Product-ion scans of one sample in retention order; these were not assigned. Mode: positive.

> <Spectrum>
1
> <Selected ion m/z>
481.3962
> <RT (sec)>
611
# Product m/z | rel. int.
481.4001 | 40
464.3752 | 52
379.0056 | 12
361.0187 | 23
300.9871 | 16
214.9558 | 4
103.1342 | 6
102.1298 | 31
89.1170 | 41
88.1138 | 100
//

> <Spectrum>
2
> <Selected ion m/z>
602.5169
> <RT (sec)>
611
# Product m/z | rel. int.
602.5215 | 100
585.2848 | 4
483.3717 | 6
413.2762 | 8
369.3348 | 1
88.1132 | 34
//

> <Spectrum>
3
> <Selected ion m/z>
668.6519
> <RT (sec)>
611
# Product m/z | rel. int.
668.6540 | 100
651.6169 | 20
608.3291 | 9
591.6047 | 4
563.5746 | 2
549.5613 | 44
423.4148 | 7
409.4084 | 9
395.4179 | 3
395.3856 | 66
381.3774 | 6
369.3470 | 7
368.3414 | 8
367.3818 | 5
367.3593 | 8
353.3423 | 8
219.2029 | 3
88.1116 | 1
//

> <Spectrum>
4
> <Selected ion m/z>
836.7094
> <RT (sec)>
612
# Product m/z | rel. int.
836.7136 | 100
819.6860 | 3
663.5672 | 4
647.5707 | 17
590.5096 | 2
580.4963 | 1
577.5050 | 1
576.5093 | 1
575.5105 | 1
563.4914 | 3
562.4968 | 2
550.4991 | 2
537.4690 | 2
384.3354 | 1
369.3491 | 88
367.3354 | 19
285.2523 | 1
279.2310 | 2
247.2456 | 1
243.2129 | 2
184.0738 | 1
161.1336 | 2
149.1308 | 1
147.1164 | 2
135.1156 | 1
//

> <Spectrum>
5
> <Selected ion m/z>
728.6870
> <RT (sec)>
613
# Product m/z | rel. int.
728.6836 | 100
369.3544 | 8
88.1135 | 33
//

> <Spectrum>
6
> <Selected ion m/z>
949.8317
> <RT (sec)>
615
# Product m/z | rel. int.
946.7308 | 6
932.7725 | 100
914.7587 | 8
652.5342 | 67
651.5306 | 33
650.5184 | 67
649.5164 | 31
628.5373 | 9
626.5142 | 5
602.5190 | 80
601.5159 | 50
600.5010 | 9
599.4975 | 7
339.2875 | 4
337.2755 | 6
313.2502 | 6
//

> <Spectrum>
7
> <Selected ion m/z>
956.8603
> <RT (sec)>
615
# Product m/z | rel. int.
956.8560 | 100
953.6644 | 1
939.7605 | 24
939.6843 | 1
921.7957 | 1
655.4932 | 1
631.5283 | 2
602.5294 | 1
369.3570 | 1
291.2323 | 2
102.1291 | 36
60.0836 | 1
//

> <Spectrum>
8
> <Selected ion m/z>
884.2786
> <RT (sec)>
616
# Product m/z | rel. int.
884.2840 | 100
881.4344 | 3
877.7208 | 27
867.7488 | 7
867.7206 | 2
628.5922 | 1
625.5471 | 3
625.5127 | 6
621.5018 | 1
613.8912 | 9
613.5336 | 1
612.8885 | 9
612.8610 | 2
611.8812 | 12
611.5010 | 5
610.8806 | 3
599.4952 | 2
597.4812 | 3
589.5063 | 2
587.4876 | 3
585.4818 | 4
581.8342 | 10
580.8282 | 23
579.8570 | 2
579.8180 | 27
578.8358 | 3
577.5185 | 3
575.5084 | 4
563.4992 | 25
561.5007 | 1
561.4907 | 1
537.4925 | 1
535.4764 | 1
339.2864 | 1
313.2482 | 1
269.2251 | 2
//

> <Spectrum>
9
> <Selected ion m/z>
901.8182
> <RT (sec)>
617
# Product m/z | rel. int.
884.7626 | 73
866.7618 | 3
866.7303 | 5
628.5247 | 3
606.5387 | 3
605.5366 | 4
604.5259 | 81
603.5231 | 100
602.5159 | 98
601.5092 | 73
600.5031 | 33
599.5007 | 12
577.5087 | 3
//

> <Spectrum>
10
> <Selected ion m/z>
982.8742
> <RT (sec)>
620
# Product m/z | rel. int.
982.8669 | 100
965.7325 | 11
947.8349 | 2
947.8088 | 1
905.7103 | 1
726.5455 | 1
663.5631 | 1
656.4945 | 1
601.5136 | 1
599.5001 | 1
370.3535 | 1
369.3507 | 6
295.2255 | 1
292.2337 | 1
102.1283 | 16
88.1131 | 1
//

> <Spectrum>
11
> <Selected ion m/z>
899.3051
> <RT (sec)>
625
# Product m/z | rel. int.
899.2997 | 2
882.7556 | 19
881.7560 | 14
864.7512 | 1
863.7419 | 1
626.5190 | 18
625.5159 | 30
602.5222 | 2
601.5192 | 4
600.5043 | 11
599.5004 | 20
579.5331 | 1
578.5205 | 49
577.5168 | 100
576.5042 | 4
575.4992 | 11
552.5024 | 2
551.5023 | 4
340.2923 | 1
339.2894 | 6
314.2771 | 1
313.2717 | 7
288.2382 | 2
287.2364 | 8
270.2311 | 1
269.2270 | 5
265.2527 | 1
239.2369 | 1
203.1796 | 4
//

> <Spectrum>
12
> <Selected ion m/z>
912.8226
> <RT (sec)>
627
# Product m/z | rel. int.
895.7717 | 10
894.8566 | 9
653.5469 | 3
639.5312 | 6
627.5283 | 2
625.5162 | 4
615.5333 | 8
614.8911 | 3
613.8879 | 13
613.5134 | 7
612.8809 | 33
611.8740 | 58
610.8696 | 82
609.8660 | 100
608.8579 | 90
607.8531 | 30
606.8491 | 2
599.5009 | 3
591.5275 | 3
589.5200 | 4
577.5201 | 5
575.5048 | 2
563.5033 | 4
264.2688 | 1
//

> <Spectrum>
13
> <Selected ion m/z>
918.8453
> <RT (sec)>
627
# Product m/z | rel. int.
918.8478 | 3
615.8956 | 3
614.8939 | 37
613.8884 | 100
612.8838 | 15
611.9044 | 2
//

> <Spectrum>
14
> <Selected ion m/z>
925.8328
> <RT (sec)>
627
# Product m/z | rel. int.
922.7993 | 4
908.7733 | 86
890.7716 | 5
652.5347 | 54
651.5322 | 21
628.5359 | 18
627.5349 | 10
626.5204 | 60
625.5182 | 31
624.5034 | 16
623.5001 | 8
606.5517 | 6
604.5366 | 100
603.5329 | 61
602.5209 | 11
601.5166 | 5
578.5209 | 52
577.5168 | 34
576.5000 | 7
575.5007 | 6
340.2960 | 4
339.2894 | 7
313.2581 | 8
288.2401 | 4
287.2358 | 7
269.2264 | 5
203.1808 | 4
//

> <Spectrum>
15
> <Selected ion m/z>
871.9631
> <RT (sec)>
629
# Product m/z | rel. int.
855.7446 | 100
836.6646 | 66
784.5919 | 95
551.5129 | 100
369.3701 | 65
369.3512 | 55
184.0729 | 15
//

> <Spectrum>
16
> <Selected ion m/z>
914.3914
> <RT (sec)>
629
# Product m/z | rel. int.
911.3746 | 2
614.8902 | 3
613.8891 | 21
612.8836 | 49
611.8768 | 79
610.8707 | 100
609.8649 | 92
608.8571 | 11
603.5243 | 1
601.5094 | 2
//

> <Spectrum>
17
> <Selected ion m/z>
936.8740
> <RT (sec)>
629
# Product m/z | rel. int.
936.8633 | 58
918.8571 | 100
901.8635 | 1
854.7073 | 3
649.5151 | 2
637.5100 | 1
632.6317 | 53
630.6031 | 1
614.6204 | 24
613.8866 | 4
612.8831 | 6
611.8773 | 10
610.8704 | 11
609.8666 | 10
608.8694 | 1
608.8422 | 2
591.5289 | 6
264.2671 | 16
//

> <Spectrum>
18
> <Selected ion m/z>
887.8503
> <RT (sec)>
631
# Product m/z | rel. int.
870.7565 | 28
869.8463 | 13
855.7277 | 8
786.6110 | 8
633.6494 | 9
633.6307 | 9
632.6354 | 18
631.6162 | 91
630.6151 | 34
628.5345 | 15
614.5226 | 14
613.5150 | 12
605.6086 | 20
604.6077 | 10
603.5886 | 11
603.5618 | 5
602.5768 | 6
601.5162 | 6
600.5090 | 26
599.4996 | 14
590.5240 | 7
589.5268 | 10
588.5056 | 7
585.4780 | 8
566.5193 | 100
565.5156 | 51
564.5089 | 5
563.5036 | 7
537.4858 | 8
327.2859 | 8
314.2783 | 6
269.2333 | 6
265.2721 | 10
264.2673 | 18
262.2561 | 7
203.1780 | 7
//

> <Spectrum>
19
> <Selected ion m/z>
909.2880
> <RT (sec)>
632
# Product m/z | rel. int.
909.2911 | 100
621.5418 | 1
613.8967 | 1
612.8721 | 1
611.8806 | 5
610.8737 | 6
609.8699 | 7
608.8563 | 10
607.8522 | 13
606.8479 | 12
605.8390 | 13
604.8353 | 12
604.5162 | 1
579.5323 | 2
102.1284 | 1
//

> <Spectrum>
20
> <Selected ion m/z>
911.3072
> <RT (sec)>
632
# Product m/z | rel. int.
911.3065 | 100
829.7269 | 1
613.8914 | 1
612.8831 | 4
611.8768 | 7
610.8730 | 10
609.8658 | 13
608.8591 | 17
607.8503 | 19
606.8445 | 16
605.8370 | 1
//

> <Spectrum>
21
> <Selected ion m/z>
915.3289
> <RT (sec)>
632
# Product m/z | rel. int.
915.3311 | 100
617.5474 | 1
615.5309 | 1
614.8937 | 1
613.8906 | 10
612.8846 | 24
611.8791 | 39
610.8727 | 37
609.8658 | 3
//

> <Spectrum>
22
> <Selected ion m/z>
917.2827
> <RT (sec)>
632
# Product m/z | rel. int.
914.3937 | 2
614.8938 | 6
613.8920 | 61
612.8849 | 100
611.8774 | 11
//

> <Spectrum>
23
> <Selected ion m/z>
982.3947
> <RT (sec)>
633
# Product m/z | rel. int.
982.3882 | 100
965.9011 | 1
965.7640 | 7
965.7307 | 16
965.6913 | 3
964.7155 | 11
923.3573 | 2
923.3256 | 10
923.2882 | 4
726.5297 | 3
656.4966 | 2
603.5394 | 2
601.5058 | 1
505.0991 | 8
370.3656 | 5
369.3477 | 7
355.0695 | 2
292.2351 | 1
100.1145 | 3
88.1141 | 10
74.1003 | 1
//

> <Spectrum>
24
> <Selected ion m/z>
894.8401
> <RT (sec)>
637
# Product m/z | rel. int.
894.8398 | 100
892.0073 | 1
891.9579 | 1
877.7494 | 2
877.6974 | 3
859.7192 | 2
859.6850 | 3
847.7118 | 1
847.6716 | 4
834.5551 | 3
829.6962 | 2
829.6583 | 6
635.5842 | 1
603.5226 | 1
579.5252 | 1
578.5319 | 1
577.5156 | 1
577.3799 | 1
575.5197 | 1
369.3558 | 1
325.0941 | 1
323.1038 | 1
88.1133 | 15
59.0645 | 1
//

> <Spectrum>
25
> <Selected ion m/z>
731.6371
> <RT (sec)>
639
# Product m/z | rel. int.
731.6363 | 100
386.3803 | 2
369.3568 | 1
175.1450 | 1
59.0632 | 25
//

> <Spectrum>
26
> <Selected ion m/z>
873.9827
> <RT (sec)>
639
# Product m/z | rel. int.
856.7883 | 18
856.7134 | 4
856.6700 | 2
855.7202 | 2
800.7147 | 4
786.6099 | 30
786.5664 | 6
758.5723 | 17
602.5231 | 12
601.5096 | 12
600.5060 | 23
599.5095 | 21
579.5374 | 2
577.5634 | 11
577.5216 | 100
576.5260 | 3
576.5032 | 19
575.5132 | 8
575.4827 | 5
551.5043 | 74
551.4766 | 3
549.4847 | 5
487.4236 | 4
313.2583 | 2
245.2181 | 2
244.2224 | 4
203.0698 | 3
200.2310 | 2
184.0762 | 4
//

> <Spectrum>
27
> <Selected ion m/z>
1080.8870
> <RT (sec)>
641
# Product m/z | rel. int.
1063.8722 | 1
907.7780 | 1
690.6151 | 14
408.3134 | 3
408.2993 | 1
391.2834 | 100
369.3515 | 17
279.1596 | 5
261.1509 | 2
184.0739 | 3
167.0336 | 3
149.0230 | 9
113.1334 | 1
//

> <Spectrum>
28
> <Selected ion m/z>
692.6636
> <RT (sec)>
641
# Product m/z | rel. int.
675.5953 | 4
371.3583 | 65
370.3549 | 100
369.3512 | 45
288.2755 | 1
259.2392 | 1
244.2134 | 2
243.2103 | 1
175.1485 | 1
162.1364 | 2
161.1325 | 2
149.1318 | 1
148.1203 | 1
147.1172 | 2
135.1174 | 2
//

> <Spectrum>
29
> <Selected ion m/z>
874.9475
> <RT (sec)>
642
# Product m/z | rel. int.
857.8391 | 2
857.7814 | 3
857.7514 | 9
839.7532 | 2
787.5936 | 4
618.6073 | 3
603.5361 | 6
603.5137 | 6
601.5160 | 100
577.5170 | 74
576.5273 | 2
576.4869 | 2
575.4990 | 80
573.6599 | 3
265.2529 | 2
263.2370 | 3
//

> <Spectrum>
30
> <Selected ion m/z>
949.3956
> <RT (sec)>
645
# Product m/z | rel. int.
949.3977 | 100
946.3704 | 2
830.7008 | 1
829.7010 | 2
646.9667 | 1
645.9456 | 17
644.9396 | 33
643.9299 | 3
614.8853 | 1
613.8878 | 9
612.8842 | 15
611.8737 | 1
102.1292 | 1
//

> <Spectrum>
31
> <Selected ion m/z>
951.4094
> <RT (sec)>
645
# Product m/z | rel. int.
951.4070 | 100
934.5299 | 1
880.7468 | 1
880.7070 | 1
869.7614 | 1
647.0086 | 2
646.9471 | 37
646.6490 | 1
645.9697 | 1
645.9445 | 17
644.9741 | 1
614.8939 | 24
613.8927 | 12
613.8391 | 2
612.9023 | 1
//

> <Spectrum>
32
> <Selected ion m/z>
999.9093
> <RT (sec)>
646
# Product m/z | rel. int.
999.9117 | 100
983.0938 | 2
964.7626 | 6
895.8750 | 2
614.8798 | 2
614.6453 | 1
429.3692 | 2
370.3544 | 2
369.3575 | 2
351.3631 | 1
350.3453 | 4
102.1257 | 1
89.1158 | 1
88.1134 | 11
//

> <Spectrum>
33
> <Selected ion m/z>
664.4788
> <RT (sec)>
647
# Product m/z | rel. int.
664.4721 | 16
655.9931 | 16
647.6929 | 45
647.6713 | 11
647.5424 | 100
647.4361 | 16
629.5501 | 11
608.3895 | 25
608.3693 | 16
552.3363 | 24
552.3011 | 20
464.4225 | 5
370.3588 | 37
369.3562 | 92
369.3368 | 14
295.2231 | 15
88.1091 | 2
//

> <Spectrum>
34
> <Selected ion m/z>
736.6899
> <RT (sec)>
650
# Product m/z | rel. int.
736.6904 | 100
734.2703 | 10
719.7581 | 22
719.7150 | 13
719.5771 | 55
719.5381 | 4
719.4651 | 3
719.4537 | 7
718.5720 | 3
701.7409 | 12
701.5760 | 58
687.7046 | 4
683.5646 | 11
629.2666 | 5
579.5317 | 13
463.4972 | 4
463.3438 | 10
449.2984 | 6
449.2825 | 14
431.2715 | 8
387.0104 | 2
370.3532 | 16
369.3509 | 47
333.1934 | 3
313.2846 | 7
247.2478 | 2
243.2088 | 3
210.9932 | 10
194.9932 | 4
184.0734 | 3
179.0023 | 9
176.9975 | 2
161.1342 | 3
109.1066 | 2
88.1136 | 74
88.0771 | 8
//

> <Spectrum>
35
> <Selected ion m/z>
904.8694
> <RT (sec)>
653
# Product m/z | rel. int.
901.9164 | 2
887.8036 | 5
633.5765 | 1
631.5650 | 31
607.5637 | 20
605.5483 | 100
603.5331 | 79
579.5320 | 1
577.5179 | 23
575.5012 | 7
265.2526 | 2
//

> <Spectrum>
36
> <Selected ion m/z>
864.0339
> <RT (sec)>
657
# Product m/z | rel. int.
861.0344 | 1
846.8842 | 3
846.7980 | 28
846.7506 | 1
828.8074 | 1
762.5986 | 2
606.5441 | 2
605.5557 | 4
604.5441 | 16
604.5224 | 6
603.5259 | 13
591.5582 | 2
590.5544 | 44
590.5045 | 1
589.5568 | 18
578.5162 | 12
577.5140 | 5
576.4952 | 5
575.4854 | 2
566.5594 | 70
565.5525 | 32
564.5413 | 100
563.5369 | 60
562.5243 | 33
561.5322 | 11
561.5123 | 3
369.3339 | 1
307.3023 | 1
//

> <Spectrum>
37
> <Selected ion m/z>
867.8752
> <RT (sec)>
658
# Product m/z | rel. int.
865.0253 | 4
582.1111 | 4
581.9064 | 1
581.7614 | 1
581.5413 | 1
580.5344 | 100
579.5307 | 76
578.6758 | 4
577.6731 | 2
327.2885 | 1
254.2559 | 2
253.2524 | 3
//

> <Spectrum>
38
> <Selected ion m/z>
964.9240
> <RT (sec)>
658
# Product m/z | rel. int.
964.9159 | 100
947.8053 | 4
946.7343 | 9
929.9214 | 2
874.7195 | 1
856.7307 | 1
845.7283 | 1
845.6975 | 1
679.6526 | 1
656.4818 | 4
655.4755 | 1
580.5479 | 2
579.5417 | 1
370.3647 | 2
369.3521 | 4
348.2655 | 1
243.2065 | 1
173.1521 | 1
117.0656 | 1
116.1438 | 60
102.1290 | 3
88.1119 | 1
//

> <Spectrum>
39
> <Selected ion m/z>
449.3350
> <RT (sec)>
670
# Product m/z | rel. int.
449.3371 | 100
149.0250 | 3
102.1280 | 9
59.0632 | 54
//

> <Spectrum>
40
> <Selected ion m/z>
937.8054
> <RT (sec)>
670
# Product m/z | rel. int.
920.8553 | 3
920.8257 | 35
920.7924 | 34
664.6352 | 8
664.5879 | 8
661.6077 | 8
647.6029 | 11
621.5829 | 13
370.3517 | 77
369.3508 | 100
367.3235 | 4
295.2239 | 11
201.1583 | 6
135.1106 | 9
88.1138 | 9
//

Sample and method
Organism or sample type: Rattus norvegicus
Feeding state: Fast
Time: 52 weeks of diet
Treatment: ad libitum feeding
Genotype: high capacity runner
Material: plasma
Method: reversed phase LC-QTOF
Project: Metabolomics Workbench ST000758 - GNPS - Effects of caloric restriction in HCR/LCR rats
Tags: Metabolomics Workbench, ST000758, MS analysis
Repository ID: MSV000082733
